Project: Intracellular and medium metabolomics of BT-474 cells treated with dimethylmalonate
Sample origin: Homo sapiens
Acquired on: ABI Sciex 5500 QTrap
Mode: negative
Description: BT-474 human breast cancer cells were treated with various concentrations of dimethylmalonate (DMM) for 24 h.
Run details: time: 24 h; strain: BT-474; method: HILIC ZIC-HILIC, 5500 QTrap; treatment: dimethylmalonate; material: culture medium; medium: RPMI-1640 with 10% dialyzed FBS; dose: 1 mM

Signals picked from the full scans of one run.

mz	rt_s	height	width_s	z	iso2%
269.249	48	2.9e3	5	-	-
253.217	53	3.0e3	6	-	-
255.230	81	2.2e5	13	-	-
253.217	82	3.5e4	14	-	-
269.249	83	1.2e4	13	-	-
227.202	84	1.8e4	9	-	-
93.035	86	4.0e3	6	-	-
78.960	92	3.1e2	8	-	-
93.035	105	2.5e6	6	-	-
195.045	105	1.6e6	6	-	-
78.960	122	1.6e2	9	-	-
93.035	147	2.1e5	12	-	-
195.045	147	1.3e5	11	-	-
73.030	152	3.7e6	4	-	-
78.960	156	4.6e2	4	-	-
88.052	160	2.1e5	8	-	-
78.960	161	1.6e2	8	-	-
93.035	171	1.4e3	16	-	-
71.014	195	5.0e5	12	-	-
87.009	196	3.1e5	11	-	-
73.030	198	1.1e5	16	-	-
147.045	228	6.2e5	11	-	-
87.009	229	1.8e3	8	-	-
44.998	233	7.4e5	121	-	-
78.960	236	3.7e2	9	-	-
78.960	242	4.3e2	4	-	-
78.960	247	2.5e2	11	-	-
78.960	256	4.9e2	4	-	-
78.960	269	4.3e2	3	-	-
78.960	275	5.6e2	3	-	-
78.960	277	3.1e2	6	-	-
408.011	280	7.3e2	6	-	-
408.011	280	3.7e2	5	-	-
78.960	289	8.6e2	6	-	-
408.011	290	3.1e2	10	-	-
408.011	290	2.7e2	6	-	-
78.960	291	4.9e2	7	-	-
78.960	293	8.0e2	13	-	-
120.012	311	1.8e4	19	-	-
78.960	316	8.9e2	4	-	-
